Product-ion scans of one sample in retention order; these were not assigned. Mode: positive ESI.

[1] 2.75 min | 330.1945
311.064; 100
293.053; 62
312.062; 20
294.053; 9
187.139; 6
267.075; 5
249.064; 4
313.074; 4
149.057; 4
201.118; 4
110.071; 4
199.175; 3
209.073; 3
143.117; 3
295.062; 3
187.089; 3
183.108; 3
112.115; 3

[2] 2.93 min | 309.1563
275.092; 100
225.075; 54
181.048; 42
260.070; 21
231.062; 15
151.038; 13
226.085; 10
217.080; 10
173.051; 8
276.090; 8
259.019; 8
182.052; 7
144.066; 7
123.035; 7
159.116; 7
235.082; 7
188.044; 7
307.171; 7

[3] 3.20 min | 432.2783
133.085; 100
89.061; 87
177.111; 27
415.250; 9
134.088; 8
87.045; 8
90.065; 5
221.137; 3
178.114; 3
117.091; 2
195.121; 2
371.226; 2
175.094; 2
131.068; 1
283.176; 1
372.233; 1
328.199; 1
86.098; 1

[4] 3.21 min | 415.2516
133.085; 100
89.061; 65
103.040; 19
177.110; 17
178.112; 8
87.047; 7
86.097; 7
90.063; 6
129.105; 5
120.079; 5
104.036; 5
209.105; 5
130.048; 5
124.083; 4
98.098; 4
222.086; 4
196.057; 4
178.087; 4

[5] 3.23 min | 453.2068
453.205; 100
129.104; 15
307.120; 9
130.089; 8
279.115; 8
84.081; 8
107.050; 8
261.160; 7
138.058; 7
112.077; 7
86.094; 7
132.044; 6
448.247; 6
137.023; 6
218.112; 6
171.056; 6
183.115; 6
190.051; 6

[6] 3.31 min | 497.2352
497.233; 100
187.145; 12
215.136; 12
136.075; 5
120.080; 5
188.145; 5
116.072; 5
101.075; 4
187.107; 4
212.103; 4
111.046; 4
240.137; 4
230.068; 4
243.069; 4
319.112; 4
298.091; 4
84.085; 4
191.068; 4

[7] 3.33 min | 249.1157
207.051; 100
189.044; 48
163.027; 45
233.066; 39
181.035; 24
205.091; 22
227.103; 18
161.063; 18
249.113; 16
145.014; 15
183.077; 15
225.062; 15
208.060; 11
100.990; 9
175.068; 8
139.051; 7
140.048; 6
105.073; 6

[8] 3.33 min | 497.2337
497.231; 100
369.177; 5
175.117; 5
156.081; 4
254.159; 4
129.101; 4
225.081; 4
173.087; 3
199.177; 3
488.262; 3
133.079; 3
194.121; 3
191.111; 3
220.067; 3
251.084; 3
185.163; 3
105.004; 3
121.082; 3

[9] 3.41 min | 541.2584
541.259; 100
403.095; 7
183.104; 4
229.154; 3
461.298; 3
173.124; 3
84.082; 3
226.114; 3
120.078; 3
318.202; 2
110.072; 2
124.075; 2
242.148; 2
101.074; 2
450.151; 2
326.173; 2
174.132; 2
243.073; 2

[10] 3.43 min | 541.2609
541.261; 100
120.079; 6
403.091; 5
159.116; 5
215.141; 5
539.268; 4
209.092; 4
183.119; 4
87.054; 4
138.090; 4
173.122; 4
175.121; 4
189.107; 3
229.149; 3
169.062; 3
130.083; 3
185.123; 3
315.102; 3

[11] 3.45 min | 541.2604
539.264; 100
541.263; 72
481.263; 27
120.082; 11
187.116; 10
482.264; 8
229.152; 8
403.097; 7
129.100; 7
242.144; 6
183.111; 6
130.050; 5
227.091; 5
130.085; 5
280.138; 5
229.115; 5
282.124; 5
288.127; 5

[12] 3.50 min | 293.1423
174.102; 100
207.051; 56
277.092; 50
130.065; 50
251.078; 49
233.066; 38
119.016; 30
293.141; 28
189.040; 28
271.130; 27
183.076; 20
181.037; 18
234.090; 14
163.027; 13
89.061; 13
131.068; 13
241.043; 8
157.076; 8

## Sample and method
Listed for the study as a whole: Homo sapiens, Bacteria
Instrument: Orbitrap Fusion
Preparation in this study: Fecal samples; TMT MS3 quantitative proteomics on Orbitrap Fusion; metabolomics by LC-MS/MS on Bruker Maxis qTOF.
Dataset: UC Severity Multiomics MSV000082094
